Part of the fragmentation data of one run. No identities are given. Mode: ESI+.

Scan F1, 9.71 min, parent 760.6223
{(98.0910 6) | (117.0922 10) | (151.1110 5) | (196.1332 12) | (214.1518 5) | (215.1419 5) | (233.1818 6) | (254.1165 5) | (264.2751 5) | (281.2495 6) | (283.2550 5) | (302.2431 5) | (311.2589 5) | (323.2543 6) | (372.3274 5) | (376.2918 5) | (402.3355 18) | (444.3423 8) | (445.3386 5) | (581.9661 5) | (757.5790 17) | (760.6259 100)}

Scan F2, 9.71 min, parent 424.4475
{(105.0659 11) | (110.1042 17) | (115.0739 28) | (123.1159 15) | (125.0695 24) | (157.0892 24) | (163.1463 17) | (177.1578 20) | (203.1319 24) | (205.1905 27) | (209.1133 28) | (219.1728 20) | (237.0528 19) | (239.1760 17) | (241.0975 18) | (257.2262 22) | (259.1651 17) | (320.9288 15) | (337.2133 13) | (349.2632 15) | (369.3218 15) | (424.4516 100)}

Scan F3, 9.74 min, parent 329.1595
{(98.9862 18) | (121.1029 22) | (155.1066 19) | (167.1364 8) | (173.0810 21) | (225.1091 16) | (233.2231 22) | (270.2761 21) | (281.1355 10) | (283.2337 12) | (329.1602 100)}

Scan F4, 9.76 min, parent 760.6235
{(87.0453 8) | (109.1029 6) | (156.1089 6) | (175.1341 9) | (196.1294 9) | (199.2123 7) | (227.1949 7) | (281.2521 14) | (291.1117 6) | (309.2748 7) | (346.2704 8) | (376.2832 15) | (402.3342 12) | (403.3395 11) | (444.3490 13) | (445.3491 10) | (470.4022 10) | (513.4507 7) | (757.5567 13) | (757.6043 9) | (758.5958 9) | (760.6249 100)}

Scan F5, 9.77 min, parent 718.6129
{(88.0453 4) | (95.0832 11) | (115.1100 4) | (117.0953 4) | (165.0456 4) | (233.1827 4) | (261.1635 5) | (266.2158 8) | (270.2494 4) | (283.2538 12) | (284.2618 4) | (297.1326 4) | (309.2796 11) | (310.2918 4) | (327.2747 4) | (334.2821 6) | (402.3353 40) | (403.3447 5) | (458.3517 4) | (471.3886 4) | (607.3850 4) | (718.6151 100)}

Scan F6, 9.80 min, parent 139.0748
{(138.1000 36) | (139.0748 100) | (139.1057 30)}

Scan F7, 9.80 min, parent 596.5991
{(87.0453 37) | (126.0602 24) | (167.0705 21) | (178.0961 30) | (225.1629 21) | (230.9572 28) | (256.2715 58) | (264.2699 22) | (265.1873 38) | (284.2961 29) | (285.2986 20) | (309.2804 29) | (309.3230 41) | (310.3083 40) | (323.2654 24) | (327.3405 28) | (339.2924 24) | (511.3347 27) | (578.5818 54) | (579.6008 27) | (593.6061 48) | (596.6041 100)}

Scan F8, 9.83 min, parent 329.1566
{(113.0951 10) | (249.1605 13) | (259.9015 3) | (311.3204 17) | (327.0995 15) | (329.1541 100)}

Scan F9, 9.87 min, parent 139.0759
{(79.0226 13) | (121.0417 21) | (139.0758 100)}

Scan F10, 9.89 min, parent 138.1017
{(119.9494 50) | (121.0316 14) | (138.0985 100)}

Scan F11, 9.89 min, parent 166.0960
{(124.0852 32) | (125.0727 9) | (125.0909 20) | (147.0871 12) | (149.0699 8) | (166.0988 100)}

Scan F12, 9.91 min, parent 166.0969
{(83.0561 2) | (124.0844 20) | (125.0783 7) | (138.0977 2) | (166.0959 100)}

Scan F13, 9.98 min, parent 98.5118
{(87.0033 100) | (88.0039 17) | (90.0057 17) | (90.9478 10) | (96.0072 28) | (97.0107 64)}

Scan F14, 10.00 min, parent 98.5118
{(87.0043 100) | (90.9456 32) | (97.0111 12)}

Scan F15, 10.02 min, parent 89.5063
{(78.0018 5) | (87.0032 100)}

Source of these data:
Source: Homo sapiens
Acquired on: maXis
Preparation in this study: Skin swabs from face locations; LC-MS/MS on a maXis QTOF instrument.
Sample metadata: time: day 1, 8 hours after first use; material: facial skin swab; treatment: Colgate facial cleanser
Project: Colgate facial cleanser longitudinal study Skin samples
